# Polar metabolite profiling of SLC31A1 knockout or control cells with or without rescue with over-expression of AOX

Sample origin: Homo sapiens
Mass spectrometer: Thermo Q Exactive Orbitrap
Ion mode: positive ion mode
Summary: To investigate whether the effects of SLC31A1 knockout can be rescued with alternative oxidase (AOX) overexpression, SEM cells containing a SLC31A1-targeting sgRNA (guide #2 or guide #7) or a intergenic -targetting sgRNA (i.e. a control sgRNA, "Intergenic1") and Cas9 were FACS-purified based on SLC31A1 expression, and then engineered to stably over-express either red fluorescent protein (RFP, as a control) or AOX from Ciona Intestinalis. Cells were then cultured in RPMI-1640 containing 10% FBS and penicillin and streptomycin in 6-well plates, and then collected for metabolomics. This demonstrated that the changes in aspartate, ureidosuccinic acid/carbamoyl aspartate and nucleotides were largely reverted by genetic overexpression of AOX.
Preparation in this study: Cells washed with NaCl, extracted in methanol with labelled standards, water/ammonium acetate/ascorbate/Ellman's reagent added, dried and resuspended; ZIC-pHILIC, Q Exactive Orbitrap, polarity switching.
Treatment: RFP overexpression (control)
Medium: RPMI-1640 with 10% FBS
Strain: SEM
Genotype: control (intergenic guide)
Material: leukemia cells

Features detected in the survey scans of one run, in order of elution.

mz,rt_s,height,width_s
132.106,322,7.9e4,13
261.060,322,4.9e4,28
76.076,322,3.5e4,22
315.070,322,3.2e4,27
146.060,322,2.7e4,30
158.045,323,1.1e5,22
182.067,323,8.0e4,19
240.142,323,4.6e4,37
198.076,323,3.0e4,76
200.092,323,2.9e4,30
279.093,323,2.8e4,24
243.050,323,2.7e4,18
431.035,324,3.7e4,27
259.081,324,3.4e4,44
100.076,324,2.9e4,18
203.175,324,2.9e4,43
205.126,326,2.1e5,25
136.022,326,6.5e4,218
79.029,326,5.4e4,105
277.091,326,4.6e4,34
139.125,326,4.2e4,12
140.034,326,3.3e4,110
197.045,326,3.2e4,21
152.057,326,3.0e4,12
212.055,326,3.0e4,28
133.069,326,2.4e4,10
112.051,327,6.7e4,21
198.055,327,3.9e4,74
135.102,327,3.2e4,158
283.038,329,8.0e4,55
230.248,329,3.5e4,18
90.547,329,3.3e4,13
384.294,329,2.4e4,27
560.043,330,1.0e5,36
477.949,330,7.8e4,15
118.081,330,5.8e4,16
203.055,330,4.1e4,41
185.044,330,3.2e4,28
400.253,330,3.2e4,36
207.061,330,3.2e4,16
361.123,330,2.9e4,19
294.116,330,2.9e4,59
186.112,330,2.8e4,12
186.149,330,2.7e4,31
491.983,332,1.3e5,121
130.086,332,1.0e5,31
347.096,332,1.0e5,40
189.051,332,4.3e4,16
118.052,332,4.2e4,15
248.076,332,2.9e4,79
271.062,332,2.9e4,25
175.148,332,2.9e4,24
169.086,332,2.7e4,27
449.969,332,2.6e4,12
289.072,333,1.3e5,37
286.091,333,1.2e5,52
106.086,333,1.1e5,22
227.055,333,4.3e4,31
567.061,333,3.6e4,39
120.056,333,2.6e4,44
207.018,333,2.5e4,30
132.066,335,2.9e5,22
118.082,335,1.1e5,10
172.060,335,7.1e4,37
288.107,335,4.3e4,49
110.060,335,3.7e4,112
140.017,335,3.6e4,104
403.304,335,3.3e4,53
130.061,336,1.2e5,56
127.073,336,7.8e4,22
250.988,336,3.7e4,67
266.088,336,3.3e4,30
147.055,336,3.2e4,106
438.377,336,3.1e4,40
90.547,336,3.1e4,9
140.071,336,3.0e4,34
276.107,336,2.6e4,12
118.091,338,1.5e5,22
118.052,338,5.8e4,18
118.121,338,4.6e4,16
417.019,338,4.5e4,25
332.097,338,2.7e4,27
230.175,338,2.7e4,74
181.122,338,2.5e4,36
162.076,339,2.5e5,28
231.097,339,2.4e5,41
119.083,339,7.9e4,12
195.088,339,4.6e4,218
218.102,339,4.5e4,40
209.044,339,4.5e4,36
141.123,339,4.2e4,28
331.001,339,3.3e4,198
115.050,339,3.3e4,92
173.165,339,3.3e4,31
219.057,339,2.8e4,22
157.170,339,2.7e4,19
305.102,339,2.5e4,13
176.139,341,2.4e5,21
139.115,341,6.1e4,37
154.050,341,5.6e4,46
